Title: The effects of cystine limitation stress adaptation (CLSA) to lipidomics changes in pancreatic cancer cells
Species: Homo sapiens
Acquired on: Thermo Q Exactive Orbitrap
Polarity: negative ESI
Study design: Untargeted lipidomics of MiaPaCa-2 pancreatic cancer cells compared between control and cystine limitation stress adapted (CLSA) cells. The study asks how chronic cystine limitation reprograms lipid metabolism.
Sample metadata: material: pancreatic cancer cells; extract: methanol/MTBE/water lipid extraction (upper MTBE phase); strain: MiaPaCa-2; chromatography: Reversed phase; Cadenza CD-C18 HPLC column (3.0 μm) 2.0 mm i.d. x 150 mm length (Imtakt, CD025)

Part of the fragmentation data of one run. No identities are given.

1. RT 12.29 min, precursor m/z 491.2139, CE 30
• 315.1051 20
• 311.8932 20
• 256.0345 19
• 152.9222 23
• 148.9484 18
• 148.9058 22
• 112.9865 29
• 91.9988 19
• 83.9864 20
• 70.0459 21
• 69.9967 78
• 66.9621 20
• 61.9883 100
• 57.0343 25

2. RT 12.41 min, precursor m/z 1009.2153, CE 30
• 946.9167 100
• 937.0607 97
• 868.5203 86
• 841.5921 86
• 685.4816 83
• 594.8332 84
• 553.9522 97
• 542.4460 89
• 445.6972 81
• 390.4437 83
• 370.2401 84
• 360.0220 92
• 227.9967 72
• 172.8593 83
• 122.8980 78
• 102.1147 82

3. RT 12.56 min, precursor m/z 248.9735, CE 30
• 248.9734 100
• 228.9905 1
• 112.9867 21
• 103.9212 1

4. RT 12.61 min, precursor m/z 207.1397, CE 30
• 207.1396 100
• 186.9999 3
• 166.9935 3
• 163.9872 1
• 163.0775 1
• 163.0050 6
• 162.9838 33
• 146.9888 1
• 143.0137 1
• 139.0024 3
• 118.9941 9
• 103.9213 4
• 92.9967 1
• 61.9882 3

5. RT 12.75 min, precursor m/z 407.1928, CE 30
• 395.2218 13
• 359.2224 13
• 302.9307 16
• 113.0618 18
• 97.0670 18
• 95.0511 16
• 87.0096 21
• 61.9883 100
• 57.0343 23

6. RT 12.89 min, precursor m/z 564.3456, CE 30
• 564.3455 100
• 545.4987 3
• 433.1928 3
• 262.9699 2
• 227.1271 2
• 199.0883 2
• 183.0765 2
• 115.9217 3
• 112.9868 3
• 87.9979 2
• 61.9884 7
• 55.0821 2

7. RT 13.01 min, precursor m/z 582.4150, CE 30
• 544.1412 10
• 522.3922 39
• 521.9855 9
• 485.3653 9
• 480.8083 9
• 450.9559 9
• 417.7729 8
• 394.2606 9
• 390.1593 11
• 367.9528 8
• 356.6913 8
• 350.1182 8
• 328.1997 10
• 268.9877 10
• 253.9321 10
• 222.9638 9
• 180.0148 9
• 114.0656 9
• 68.9223 100
• 63.9368 9
• 61.9881 16

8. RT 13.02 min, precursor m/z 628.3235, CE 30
• 492.3459 100
• 406.1225 12
• 352.3372 13
• 314.9604 13
• 284.1537 11
• 275.9861 13
• 273.9834 12
• 267.1828 14
• 265.9250 11
• 193.1294 12
• 103.9819 11
• 81.0221 11
• 61.9882 53

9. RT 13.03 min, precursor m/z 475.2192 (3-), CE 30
• 1300.5314 19
• 1279.8805 18
• 1055.1841 17
• 1015.6876 16
• 1007.7158 16
• 951.9157 14
• 862.3587 14
• 814.6229 15
• 707.8637 17
• 674.1489 16
• 574.8279 16
• 499.9600 15
• 192.5628 14
• 191.2368 14
• 173.2635 15
• 165.3239 15
• 125.6122 14
• 125.1649 13
• 125.0159 12
• 120.3302 14
• 115.5474 15
• 112.9868 100
• 111.9927 13
• 111.1168 14

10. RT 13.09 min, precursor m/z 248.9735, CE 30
• 248.9734 100
• 112.9867 20

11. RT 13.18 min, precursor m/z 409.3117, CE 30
• 409.3115 100
• 97.2606 1
• 69.8571 1
• 61.9881 2

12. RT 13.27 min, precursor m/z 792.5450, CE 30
• 757.4812 3
• 496.3047 3
• 492.9233 3
• 384.1182 3
• 324.7594 3
• 295.8482 3
• 281.2481 6
• 271.2275 26
• 269.2127 3
• 267.2322 3
• 255.2327 6
• 253.2176 100
• 183.0208 3
• 125.8590 3
• 90.1128 3
• 83.0565 3
• 65.9453 3

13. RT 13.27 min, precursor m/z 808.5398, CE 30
• 578.4944 7
• 555.8694 7
• 461.8983 7
• 445.3431 8
• 419.0509 8
• 267.1967 100
• 256.8857 8
• 255.2331 80
• 168.0443 8
• 95.9475 7
• 75.8868 7
• 72.9385 7
• 65.9911 6
• 64.9909 7
• 61.9883 9

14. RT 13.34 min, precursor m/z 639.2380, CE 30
• 410.1625 14
• 308.8381 15
• 278.1853 15
• 85.0288 16
• 74.0409 15
• 64.0426 16
• 61.9882 100

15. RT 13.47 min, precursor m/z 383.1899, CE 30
• 383.1900 96
• 371.1907 8
• 365.2696 2
• 353.1785 4
• 181.9572 2
• 157.0350 2
• 156.9005 2
• 134.1262 2
• 117.9297 3
• 116.9296 100
• 115.9217 35
• 112.9866 4
• 99.9268 47
• 87.0093 4
• 83.0506 11
• 61.9882 12
• 59.0136 2

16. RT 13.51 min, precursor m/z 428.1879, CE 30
• 383.1906 16
• 374.2030 11
• 341.2154 13
• 340.2176 10
• 295.9743 8
• 279.0122 8
• 225.9408 9
• 162.8943 12
• 160.8934 11
• 126.9775 8
• 116.9296 10
• 115.9216 59
• 101.9786 9
• 99.9269 19
• 87.0094 13
• 61.9882 100
• 54.9060 7

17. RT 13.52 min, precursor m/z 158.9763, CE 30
• 130.9846 8
• 116.9294 3
• 116.9219 4
• 115.9217 100
• 115.0775 4
• 102.9897 2
• 101.0254 4
• 97.0669 14
• 97.0305 4
• 57.0344 6

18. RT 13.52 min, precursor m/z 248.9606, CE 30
• 112.9867 100
• 99.9268 3
• 61.9882 4

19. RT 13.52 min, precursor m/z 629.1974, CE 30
• 550.2700 2
• 61.9882 100

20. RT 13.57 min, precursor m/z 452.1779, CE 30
• 422.3189 7
• 112.9867 9
• 69.0507 4
• 69.0487 14
• 61.9882 100

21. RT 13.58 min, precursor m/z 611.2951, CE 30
• 433.3674 24
• 395.1577 21
• 370.0432 28
• 327.7271 20
• 170.8655 22
• 165.9913 22
• 156.1581 19
• 86.8625 20
• 61.9882 100

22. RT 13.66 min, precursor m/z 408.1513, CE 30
• 292.8428 2
• 250.2378 2
• 220.1007 3
• 159.1827 2
• 102.0596 2
• 61.9882 100
• 57.0343 3

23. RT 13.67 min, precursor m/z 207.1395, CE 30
• 207.1396 100
• 186.9992 5
• 166.9933 3
• 163.0769 1
• 163.0050 5
• 162.9838 40
• 143.0135 1
• 139.0022 4
• 118.9939 9
• 103.9212 2
• 69.0815 7
• 61.9882 1

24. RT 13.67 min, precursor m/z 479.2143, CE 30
• 452.8152 15
• 163.0055 11
• 128.0704 12
• 111.9252 11
• 87.0094 17
• 77.9621 13
• 69.0782 100
• 65.0788 11
• 63.0903 11
• 61.9882 99

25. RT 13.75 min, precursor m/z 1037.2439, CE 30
• 975.0569 69
• 864.9538 100
• 638.6085 64
• 622.3271 72
• 529.6588 66
• 473.1313 69
• 381.1668 57
• 369.9355 53
• 368.0433 57
• 350.1302 53
• 348.0058 57
• 270.9799 57
• 264.8138 55
• 256.1633 55
• 255.8930 59
• 237.8556 56
• 227.9594 78
• 192.9667 61
• 180.1103 57
• 170.1620 58
• 128.1475 52
• 102.9821 50

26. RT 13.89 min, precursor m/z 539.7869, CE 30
• 531.6613 49
• 424.2112 53
• 414.4888 52
• 302.1277 43
• 280.3211 38
• 245.8904 43
• 211.0826 41
• 176.1738 38
• 64.0113 40
• 62.0180 44
• 61.9882 100

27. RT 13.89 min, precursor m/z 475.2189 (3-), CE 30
• 1294.5463 65
• 599.5507 52
• 482.7700 62
• 326.2114 58
• 302.3052 47
• 294.3744 45
• 288.3202 48
• 234.3588 55
• 211.1052 60
• 208.2830 53
• 113.0616 55
• 112.9866 100
• 109.2045 61
• 106.1998 49

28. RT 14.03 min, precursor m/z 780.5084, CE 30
• 480.3101 3
• 257.1760 37
• 255.2330 50
• 168.0440 6
• 145.0515 12
• 127.0410 13
• 83.0507 100
• 81.0350 3
• 78.9595 2

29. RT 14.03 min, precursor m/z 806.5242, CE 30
• 795.6124 4
• 450.9288 4
• 441.1041 4
• 316.1186 3
• 281.2486 60
• 257.1759 37
• 221.1137 3
• 145.0514 8
• 127.0412 13
• 83.0507 100
• 69.9258 4

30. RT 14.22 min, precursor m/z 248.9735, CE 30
• 248.9734 100
• 112.9867 27

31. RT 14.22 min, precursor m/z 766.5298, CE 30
• 691.1871 6
• 481.3548 7
• 451.7779 7
• 271.2287 7
• 255.2331 100
• 254.1515 6
• 243.1971 20
• 227.2023 31
• 224.0689 5
• 139.9582 6
• 76.9539 6
• 72.9601 6

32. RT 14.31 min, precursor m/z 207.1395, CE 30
• 207.1395 100
• 186.9997 3
• 166.9931 2
• 163.9872 1
• 163.0050 7
• 162.9838 40
• 160.9486 1
• 139.0021 5
• 123.0074 1
• 118.9940 9
• 103.9212 3
• 92.9964 1
• 87.0094 1
• 61.9882 4

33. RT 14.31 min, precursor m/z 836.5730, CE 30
• 569.8989 4
• 423.4475 4
• 363.3378 5
• 346.0412 4
• 295.2286 40
• 255.2331 100
• 227.7994 5
• 188.9885 4
• 181.8452 4
• 168.0441 5
• 134.9872 4
• 131.0340 4
• 88.0743 4
• 83.9753 4
• 78.9593 6
• 61.9881 4

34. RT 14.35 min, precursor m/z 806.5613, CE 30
• 639.6047 15
• 610.0106 13
• 572.3475 12
• 571.8392 12
• 556.5350 12
• 485.7004 10
• 281.2490 100
• 257.2125 14
• 255.2318 13
• 232.9009 15
• 187.0811 13
• 177.9155 12
• 124.0889 12
• 90.8605 14

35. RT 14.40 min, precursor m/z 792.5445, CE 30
• 755.5056 7
• 715.3961 7
• 659.8750 7
• 657.0501 8
• 634.6526 7
• 622.6772 7
• 621.2731 7
• 356.9987 7
• 281.2485 29
• 271.2279 29
• 269.2126 12
• 255.2330 41
• 253.2175 100
• 204.8428 7
• 71.9641 7
• 69.0876 61
• 61.9882 7

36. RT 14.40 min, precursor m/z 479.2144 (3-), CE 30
• 908.3745 100
• 467.5436 82
• 439.0850 83
• 407.9292 85
• 316.4877 79
• 284.6293 85
• 249.5120 87
• 222.3241 73
• 159.3341 77
• 151.0826 89
• 148.6372 81
• 133.4356 71
• 130.2565 76
• 122.3031 70
• 121.6410 74

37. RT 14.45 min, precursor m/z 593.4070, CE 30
• 575.0969 89
• 487.8494 100
• 422.1985 94
• 368.6573 87
• 227.9181 97
• 176.9639 90
• 156.0021 79
• 113.9389 91
• 70.1001 94
• 61.9883 99
• 59.9225 90

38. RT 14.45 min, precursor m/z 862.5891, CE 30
• 804.5421 8
• 591.4852 7
• 572.5194 7
• 487.4540 8
• 433.4887 7
• 402.7702 6
• 402.7244 6
• 357.6689 7
• 331.7371 7
• 300.9875 6
• 295.2278 48
• 281.2487 100
• 261.1314 7
• 250.2003 6
• 227.1146 7
• 225.2439 6
• 163.8204 7
• 94.9697 6
• 63.8892 6
• 61.9882 12
• 61.9792 6

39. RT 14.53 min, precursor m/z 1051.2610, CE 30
• 478.3678 83
• 471.1536 84
• 449.7572 83
• 403.6960 62
• 380.2659 78
• 341.2780 69
• 332.0175 74
• 286.0551 76
• 227.8244 100
• 91.9641 70

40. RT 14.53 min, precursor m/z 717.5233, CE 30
• 658.5021 8
• 657.5004 92
• 555.2009 8
• 395.2547 7
• 394.3388 7
• 355.2856 8
• 223.1744 7
• 168.0439 100
• 134.9542 9
• 78.9986 8
• 78.9593 27
• 68.9163 16
• 68.9147 84
